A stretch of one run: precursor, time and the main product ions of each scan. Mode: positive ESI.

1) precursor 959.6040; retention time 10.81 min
681.3426 <100>

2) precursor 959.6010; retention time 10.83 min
959.6652 <3>; 959.5695 <100>; 959.4738 <1>

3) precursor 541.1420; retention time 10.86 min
501.2460 <100>

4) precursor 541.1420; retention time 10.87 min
541.3730 <1>; 541.1894 <3>; 541.1210 <100>; 541.0554 <1>; 540.5262 <1>

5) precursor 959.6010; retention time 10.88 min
681.3431 <100>

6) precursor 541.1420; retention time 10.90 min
541.3726 <1>; 541.1901 <3>; 541.1208 <100>

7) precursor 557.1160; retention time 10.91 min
519.4352 <100>; 518.4792 <35>; 517.4779 <89>; 517.4260 <34>; 326.9657 <24>; 283.2643 <38>; 281.0522 <41>; 147.0678 <28>

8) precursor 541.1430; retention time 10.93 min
541.3737 <1>; 541.1901 <3>; 541.1208 <100>

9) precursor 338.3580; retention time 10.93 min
298.3099 <2>; 258.2671 <2>; 257.2666 <18>; 256.3083 <2>; 256.2635 <100>

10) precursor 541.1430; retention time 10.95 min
541.1910 <3>; 541.1208 <100>

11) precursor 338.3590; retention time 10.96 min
303.3007 <2>; 298.3096 <5>; 281.0508 <3>; 258.2630 <1>; 257.2661 <19>; 256.2633 <100>; 83.0862 <2>

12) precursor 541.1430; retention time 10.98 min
541.4348 <1>; 541.1919 <3>; 541.1204 <100>

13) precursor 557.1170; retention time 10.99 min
519.4368 <100>; 517.4795 <75>; 517.4327 <44>

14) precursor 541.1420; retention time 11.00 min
541.1912 <3>; 541.1203 <100>

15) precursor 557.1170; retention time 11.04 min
519.4381 <100>; 517.4757 <35>

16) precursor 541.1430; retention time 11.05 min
541.4374 <1>; 541.3203 <1>; 541.1923 <2>; 541.1208 <100>

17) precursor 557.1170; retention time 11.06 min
519.4355 <100>

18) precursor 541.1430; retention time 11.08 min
541.4376 <1>; 541.3199 <1>; 541.1937 <2>; 541.1216 <100>

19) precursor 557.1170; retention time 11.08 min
519.4379 <100>; 517.4805 <73>

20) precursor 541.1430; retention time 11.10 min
541.4374 <1>; 541.3199 <1>; 541.1935 <2>; 541.1212 <100>

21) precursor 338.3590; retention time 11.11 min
322.3195 <25>; 321.3154 <100>; 304.3080 <22>; 303.3046 <84>; 256.2635 <20>; 177.1646 <13>; 163.1485 <21>; 156.1388 <14>; 149.1332 <28>; 142.1235 <17>; 139.1128 <13>; 135.1174 <32>; 128.1076 <24>; 125.1334 <17>; 125.0965 <15>; 123.1179 <18>; 121.1008 <19>; 114.0920 <27>; 111.1176 <32>; 111.0810 <13>; 109.1020 <25>; 100.0762 <15>; 97.1017 <47>; 95.0859 <25>; 85.1013 <12>; 83.0862 <38>; 81.0700 <20>; 69.0697 <19>

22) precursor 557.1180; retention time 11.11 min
519.4315 <67>; 517.4778 <100>; 517.4355 <63>

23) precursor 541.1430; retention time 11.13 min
541.4374 <1>; 541.3199 <1>; 541.1939 <2>; 541.1210 <100>

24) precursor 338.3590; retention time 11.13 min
322.3189 <26>; 321.3159 <100>; 304.3083 <21>; 303.3049 <82>; 226.2169 <11>; 177.1646 <12>; 170.1543 <12>; 163.1487 <19>; 156.1391 <14>; 149.1333 <27>; 142.1235 <15>; 139.1123 <12>; 135.1177 <32>; 128.1077 <21>; 125.1332 <15>; 125.0969 <14>; 123.1173 <15>; 121.1020 <20>; 114.0920 <24>; 111.1174 <31>; 111.0811 <13>; 109.1018 <24>; 100.0767 <16>; 97.1018 <47>; 95.0862 <28>; 83.0861 <38>; 81.0702 <20>; 69.0701 <17>

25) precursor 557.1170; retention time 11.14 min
519.4368 <100>

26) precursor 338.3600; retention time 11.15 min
322.3193 <24>; 321.3159 <100>; 304.3082 <19>; 303.3052 <82>; 184.1695 <11>; 177.1640 <13>; 163.1487 <19>; 156.1391 <13>; 149.1329 <27>; 142.1237 <16>; 139.1129 <12>; 135.1174 <32>; 128.1075 <21>; 125.1329 <13>; 125.0967 <13>; 123.1175 <18>; 121.1019 <21>; 114.0921 <25>; 111.1177 <32>; 111.0810 <13>; 109.1017 <26>; 100.0764 <16>; 97.1019 <49>; 95.0860 <28>; 85.1013 <11>; 83.0860 <39>; 81.0702 <21>; 69.0701 <17>

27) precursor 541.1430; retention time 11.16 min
541.4382 <1>; 541.3196 <1>; 541.1935 <2>; 541.1213 <100>

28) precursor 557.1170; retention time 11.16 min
519.4369 <100>; 517.4799 <79>

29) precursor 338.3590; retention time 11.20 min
322.3182 <23>; 321.3153 <100>; 304.3069 <24>; 303.3044 <76>; 256.2642 <31>; 198.1874 <11>; 170.1550 <12>; 163.1483 <18>; 156.1384 <11>; 149.1333 <25>; 142.1227 <14>; 135.1172 <31>; 128.1076 <19>; 125.1326 <14>; 125.0977 <12>; 123.1177 <18>; 121.1017 <19>; 114.0918 <23>; 111.1173 <33>; 111.0807 <16>; 109.1011 <24>; 107.0853 <11>; 100.0754 <14>; 97.1013 <43>; 95.0860 <23>; 83.0860 <38>; 81.0704 <19>; 69.0701 <18>

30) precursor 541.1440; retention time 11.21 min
541.4377 <1>; 541.3186 <1>; 541.1932 <3>; 541.1208 <100>

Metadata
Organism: Camellia sinensis
Study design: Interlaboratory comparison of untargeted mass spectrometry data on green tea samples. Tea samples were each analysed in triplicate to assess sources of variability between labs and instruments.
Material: green tea
Title: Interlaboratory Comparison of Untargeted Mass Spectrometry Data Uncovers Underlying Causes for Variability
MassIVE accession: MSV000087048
